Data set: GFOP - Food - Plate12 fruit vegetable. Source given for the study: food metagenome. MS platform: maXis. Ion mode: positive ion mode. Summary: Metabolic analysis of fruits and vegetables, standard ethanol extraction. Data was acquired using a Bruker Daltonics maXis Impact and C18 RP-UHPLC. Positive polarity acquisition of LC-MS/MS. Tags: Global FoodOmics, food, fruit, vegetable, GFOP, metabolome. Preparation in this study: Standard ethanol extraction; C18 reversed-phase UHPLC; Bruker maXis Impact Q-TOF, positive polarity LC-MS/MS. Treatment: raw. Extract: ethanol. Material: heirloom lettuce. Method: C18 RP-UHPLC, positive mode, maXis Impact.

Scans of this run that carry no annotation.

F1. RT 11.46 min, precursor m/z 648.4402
Peak m/z,abundance
380.243,5.4
389.253,2.7
409.271,2.9
438.794,2.8
452.276,2.4
467.309,2.4
505.341,2.4
621.425,2.9
648.441,100.0

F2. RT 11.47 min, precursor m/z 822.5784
Peak m/z,abundance
101.073,9.7
123.092,15.7
124.087,93.4
125.082,44.2
126.068,7.0
239.229,6.3
313.269,4.1
421.267,5.3
443.257,4.1
573.487,100.0
574.492,36.9
575.500,11.6
577.522,6.7

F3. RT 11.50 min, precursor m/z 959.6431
Peak m/z,abundance
87.044,3.2
157.124,4.1
475.290,2.3
533.331,2.7
563.378,2.9
591.376,4.1
707.459,4.6
823.549,3.9
881.588,2.6
957.152,2.5
957.665,2.6
959.641,100.0

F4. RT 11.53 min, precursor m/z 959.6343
Peak m/z,abundance
475.291,2.3
649.415,3.5
708.457,2.6
737.501,2.3
957.673,5.2
959.642,100.0

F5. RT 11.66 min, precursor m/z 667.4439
Peak m/z,abundance
648.638,100.0
651.765,92.0

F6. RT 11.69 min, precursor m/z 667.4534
Peak m/z,abundance
380.247,3.5
438.292,2.7
481.306,2.8
651.433,3.6
667.451,100.0

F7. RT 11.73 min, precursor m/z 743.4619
Peak m/z,abundance
148.997,39.2
167.008,3.3
170.979,6.4
195.003,5.2
301.211,8.7
323.197,5.1
443.261,4.8
465.237,18.6
487.220,8.5
488.224,2.9
573.487,17.9
574.497,5.4
599.507,16.6
600.512,4.7
619.482,2.9
621.489,28.2
622.488,7.3
743.462,100.0

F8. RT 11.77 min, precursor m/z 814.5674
Peak m/z,abundance
118.086,2.2
173.153,2.1
465.238,3.0
573.494,3.8
743.461,14.3
744.475,5.2
746.476,2.2
814.571,100.0

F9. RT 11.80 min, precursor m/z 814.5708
Peak m/z,abundance
113.071,2.4
150.105,1.9
173.149,2.2
465.235,2.0
573.489,2.6
574.491,3.0
743.465,12.3
744.468,5.2
745.481,2.2
813.048,1.7
814.570,100.0

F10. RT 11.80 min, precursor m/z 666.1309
Peak m/z,abundance
439.201,37.0
467.304,32.3
495.265,100.0
496.265,31.6
496.310,24.8
505.342,29.9
551.328,65.4
552.331,42.7
607.388,35.5
608.395,33.4
652.107,25.1
662.779,31.9
663.123,23.0
663.464,69.2

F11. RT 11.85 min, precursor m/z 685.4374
Peak m/z,abundance
553.358,0.7
685.436,100.0

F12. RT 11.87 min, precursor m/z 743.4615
Peak m/z,abundance
148.998,27.8
170.980,3.3
183.041,2.7
301.213,9.2
323.195,5.7
443.259,3.3
465.237,11.1
466.240,4.5
487.220,11.5
488.227,2.8
573.488,7.5
599.504,14.1
600.512,5.1
603.535,2.9
619.470,3.3
621.487,18.3
622.494,5.4
743.463,100.0

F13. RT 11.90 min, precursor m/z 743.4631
Peak m/z,abundance
148.998,34.1
170.979,4.8
195.003,2.8
301.212,8.3
323.198,6.9
443.253,4.7
465.237,17.3
466.244,4.0
487.222,11.5
573.488,6.2
574.493,2.5
599.505,17.2
600.512,4.3
601.513,2.0
619.471,3.2
621.488,24.7
622.491,6.1
743.463,100.0

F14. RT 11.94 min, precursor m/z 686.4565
Peak m/z,abundance
175.128,4.4
670.782,6.1
683.379,5.5
683.439,5.4
686.453,100.0

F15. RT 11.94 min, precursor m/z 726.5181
Peak m/z,abundance
148.997,100.0
167.008,7.1
319.224,9.4
574.488,7.7
575.495,21.5
576.505,8.8
577.521,13.6
596.471,12.6
597.484,38.3
598.492,13.4
599.505,71.6
600.506,25.7
601.515,8.6
603.534,10.6
685.439,14.6
723.486,53.6
724.499,19.2
726.509,13.0

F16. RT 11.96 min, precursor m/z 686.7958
Peak m/z,abundance
671.121,4.1
686.799,100.0

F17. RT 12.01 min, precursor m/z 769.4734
Peak m/z,abundance
195.003,37.0
323.199,5.2
325.217,3.8
327.232,6.5
329.245,3.1
465.239,4.0
469.265,2.9
487.220,7.4
489.236,5.9
491.254,5.5
573.491,5.1
577.522,5.2
599.498,6.4
767.473,8.7
769.480,100.0

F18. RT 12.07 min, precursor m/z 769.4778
Peak m/z,abundance
170.980,3.5
195.001,27.0
323.195,5.0
337.166,3.0
465.241,6.9
467.257,3.9
487.226,10.9
488.230,3.2
489.238,4.3
491.250,4.4
577.519,3.6
595.481,2.7
599.501,5.0
767.469,7.1
769.476,100.0

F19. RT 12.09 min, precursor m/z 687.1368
Peak m/z,abundance
380.241,2.0
380.752,1.9
409.269,3.1
429.282,1.8
438.291,1.8
467.818,1.7
496.333,1.9
621.414,1.9
670.785,1.8
671.447,1.6
685.435,9.4
687.137,100.0

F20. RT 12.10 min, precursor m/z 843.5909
Peak m/z,abundance
124.086,6.8
561.426,4.3
773.505,6.1
843.594,100.0

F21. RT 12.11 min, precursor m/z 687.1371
Peak m/z,abundance
331.209,2.2
409.288,2.0
447.297,2.5
525.856,1.9
685.435,11.6
687.137,100.0

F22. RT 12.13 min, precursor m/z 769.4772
Peak m/z,abundance
170.983,3.9
195.003,26.2
323.195,5.3
324.201,2.6
327.230,10.3
465.242,4.6
467.252,2.7
469.266,4.3
487.220,7.1
489.241,3.7
491.250,5.1
599.506,4.5
767.461,9.6
769.479,100.0

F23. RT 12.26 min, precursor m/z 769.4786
Peak m/z,abundance
183.043,3.4
195.004,18.1
323.200,4.3
325.214,3.3
327.233,7.7
465.237,8.3
466.238,4.2
467.253,4.3
469.275,5.2
487.222,11.9
488.213,2.9
491.249,3.9
599.505,7.9
702.610,3.1
767.489,5.7
769.475,100.0

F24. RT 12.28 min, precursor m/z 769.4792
Peak m/z,abundance
170.977,3.6
195.002,24.1
323.197,10.0
327.222,4.7
465.239,6.2
467.256,4.3
469.264,5.1
487.229,6.3
491.254,6.6
577.528,3.4
599.508,8.3
600.508,3.8
702.599,5.6
767.470,9.6
767.574,3.9
769.476,100.0

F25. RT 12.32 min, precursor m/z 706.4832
Peak m/z,abundance
280.262,14.8
577.516,7.3
692.658,17.7
704.505,4.0
706.483,100.0

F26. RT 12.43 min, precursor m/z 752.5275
Peak m/z,abundance
109.101,5.9
148.998,100.0
335.152,9.8
337.164,6.2
467.256,9.4
600.511,6.2
601.508,12.6
603.538,16.0
604.538,6.6
622.485,6.2
623.501,27.8
624.512,11.6
625.523,36.4
626.521,9.3
748.488,6.4
749.505,52.3
750.512,21.1
752.527,24.0

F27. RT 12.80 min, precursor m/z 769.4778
Peak m/z,abundance
170.975,4.5
195.003,18.3
323.192,10.2
324.205,2.2
327.227,8.7
465.238,10.8
467.247,3.2
469.267,6.0
487.224,12.2
488.227,3.6
491.251,2.5
545.434,9.9
574.490,2.4
599.503,3.0
767.462,4.7
769.477,100.0

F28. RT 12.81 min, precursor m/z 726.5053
Peak m/z,abundance
109.102,6.6
148.997,100.0
151.002,4.7
167.009,6.0
239.239,5.3
443.254,7.0
467.250,6.5
575.503,20.6
576.500,9.6
577.513,12.1
596.480,4.4
597.483,37.4
598.492,19.5
599.501,39.0
600.508,15.6
723.495,56.3
724.496,23.1
726.506,40.0

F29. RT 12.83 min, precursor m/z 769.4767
Peak m/z,abundance
170.980,5.5
195.003,7.4
323.199,3.9
324.198,2.7
325.207,2.5
327.225,4.7
435.222,3.0
465.237,8.0
470.267,2.7
487.218,6.0
489.238,2.2
491.254,2.2
545.429,9.0
546.433,2.5
577.518,3.1
599.504,2.4
767.464,4.6
769.478,100.0

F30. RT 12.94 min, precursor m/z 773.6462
Peak m/z,abundance
139.076,3.5
149.000,6.0
170.976,6.6
195.005,13.3
327.227,6.4
489.231,8.7
545.434,61.0
546.436,30.8
547.440,9.3
577.514,5.4
578.535,3.6
599.498,3.6
629.557,3.5
651.536,8.0
769.471,7.0
770.484,61.1
771.491,29.6
773.642,100.0

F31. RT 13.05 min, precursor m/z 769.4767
Peak m/z,abundance
170.980,6.1
195.003,37.7
323.194,6.0
327.228,7.0
465.238,6.5
467.254,3.0
469.263,2.7
487.220,5.0
488.219,3.2
489.233,2.7
491.252,4.4
545.430,11.3
546.440,2.7
573.487,3.0
577.513,4.8
599.505,3.7
767.477,5.2
769.476,100.0

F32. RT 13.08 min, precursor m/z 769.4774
Peak m/z,abundance
170.980,5.6
195.002,86.8
197.015,2.8
198.978,4.5
323.194,4.8
327.227,5.0
465.239,4.9
487.225,8.8
489.240,3.3
491.244,3.7
545.432,6.1
573.487,4.4
577.522,10.9
578.518,3.5
595.468,3.3
599.503,3.9
767.480,18.5
769.477,100.0
